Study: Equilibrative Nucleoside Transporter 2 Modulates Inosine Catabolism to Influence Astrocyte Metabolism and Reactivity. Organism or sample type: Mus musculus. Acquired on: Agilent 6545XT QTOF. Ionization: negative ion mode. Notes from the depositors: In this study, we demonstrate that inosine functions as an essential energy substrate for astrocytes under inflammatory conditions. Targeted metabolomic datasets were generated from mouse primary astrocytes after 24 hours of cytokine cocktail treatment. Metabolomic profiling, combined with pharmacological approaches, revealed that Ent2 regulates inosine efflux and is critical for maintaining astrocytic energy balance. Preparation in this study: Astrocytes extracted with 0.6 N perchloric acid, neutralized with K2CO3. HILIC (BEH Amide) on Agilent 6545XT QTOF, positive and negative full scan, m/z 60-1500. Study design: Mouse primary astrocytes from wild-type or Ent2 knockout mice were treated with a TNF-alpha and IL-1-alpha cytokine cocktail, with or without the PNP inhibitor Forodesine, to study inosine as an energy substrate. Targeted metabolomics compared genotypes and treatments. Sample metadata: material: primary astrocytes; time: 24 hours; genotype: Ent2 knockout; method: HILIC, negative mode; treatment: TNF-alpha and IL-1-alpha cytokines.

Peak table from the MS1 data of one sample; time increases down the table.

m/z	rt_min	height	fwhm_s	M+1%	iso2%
469.1	10.32	3.5e2	13	-	-
260.1	10.32	3.6e2	17	-	-
489.7	10.33	3.6e2	3	-	-
337.9	10.36	2.5e2	6	-	-
467.1	10.37	3.7e2	7	-	-
281.5	10.37	3.2e2	7	-	-
344.0	10.37	3.1e2	3	-	-
456.1	10.40	3.2e2	4	-	-
66.0	10.43	3.6e2	29	-	-
478.1	10.43	3.3e2	6	-	-
272.1	10.43	3.2e2	5	-	-
360.9	10.46	3.2e2	4	-	-
466.9	10.47	2.5e2	5	-	-
237.6	10.47	2.2e2	5	-	-
301.0	10.48	3.3e2	2	-	-
62.0	10.49	3.4e2	12	-	-
120.0	10.51	3.6e2	4	-	-
617.1	10.51	2.6e2	5	-	-
467.0	10.53	3.6e2	6	-	-
281.5	10.54	3.3e2	6	-	-
97.0	10.57	3.2e2	7	-	-
221.0	10.57	2.6e2	4	-	-
478.1	10.58	3.2e2	5	-	-
281.1	10.59	2.2e2	7	-	-
120.0	10.61	3.7e2	8	-	-
456.0	10.63	2.7e2	2	-	-
467.1	10.65	3.4e2	7	-	-
120.0	10.67	3.6e2	4	-	-
80.9	10.71	3.2e2	10	-	-
120.0	10.72	3.5e2	2	-	-
281.1	10.73	3.0e2	10	-	-
208.0	10.74	3.7e2	5	-	-
97.0	10.76	3.4e2	6	-	-
344.0	10.76	3.1e2	19	-	-
372.1	10.78	2.7e2	13	-	-
272.1	10.80	3.1e2	5	-	-
199.0	10.80	3.1e2	15	-	-
489.1	10.80	2.9e2	8	-	-
468.7	10.80	2.8e2	3	-	-
116.9	10.81	3.1e2	2	-	-
463.0	10.82	3.8e2	2	-	-
544.8	10.82	2.9e2	13	-	-
456.0	10.85	3.4e2	12	-	-
466.9	10.87	3.7e2	11	-	-
62.0	10.88	3.7e2	18	-	-
281.5	10.89	2.7e2	3	-	-
234.9	10.92	3.4e2	21	-	-
221.0	10.93	2.6e2	4	-	-
456.0	10.97	3.2e2	10	-	-
381.7	10.99	2.9e2	4	-	-
372.1	11.00	3.0e2	9	-	-
199.0	11.01	2.6e2	8	-	-
344.0	11.02	3.3e2	8	-	-
451.6	11.04	3.0e2	5	-	-
62.0	11.06	3.8e2	21	-	-
312.1	11.06	2.8e2	9	-	-
623.1	11.07	2.7e2	4	-	-
237.6	11.07	3.2e2	5	-	-
396.9	11.09	3.7e2	6	-	-
489.1	11.09	3.1e2	6	-	-
337.9	11.11	2.3e2	4	-	-
80.9	11.12	3.3e2	11	-	-
550.1	11.14	3.1e2	6	-	-
463.4	11.14	2.9e2	4	-	-
361.0	11.18	2.5e2	3	-	-
471.3	11.21	3.0e2	7	-	-
116.9	11.22	2.7e2	5	-	-
382.1	11.24	2.7e2	7	-	-
312.1	11.30	3.7e2	19	-	-
425.6	11.30	3.3e2	4	-	-
622.8	11.32	3.2e2	14	-	-
451.6	11.32	3.0e2	5	-	-
484.4	11.33	2.8e2	8	-	-
307.6	11.34	2.8e2	5	-	-
495.1	11.39	3.3e2	5	-	-
474.9	11.40	3.6e2	19	-	-
616.7	11.40	2.9e2	7	-	-
490.1	11.42	3.7e2	32	-	-
391.1	11.42	2.6e2	7	-	-
475.0	11.42	3.7e2	6	-	-
97.0	11.44	3.2e2	4	-	-
329.1	11.46	3.3e2	18	-	-
544.1	11.46	3.2e2	8	-	-
451.6	11.46	3.2e2	7	-	-
423.1	11.46	3.3e2	14	-	-
395.1	11.46	2.4e2	3	-	-
338.9	11.48	3.8e2	11	-	-
617.5	11.51	2.6e2	8	-	-
176.9	11.51	3.3e2	6	-	-
545.1	11.52	3.6e2	25	-	-
471.4	11.53	3.8e2	8	-	-
304.0	11.53	3.3e2	7	-	-
391.1	11.53	2.9e2	4	-	-
457.1	11.53	2.6e2	3	-	-
353.1	11.55	3.0e2	8	-	-
517.1	11.57	2.7e2	3	-	-
426.6	11.58	3.7e2	27	-	-
474.7	11.58	3.0e2	3	-	-
516.6	11.58	2.7e2	6	-	-
440.6	11.59	3.2e2	8	-	-
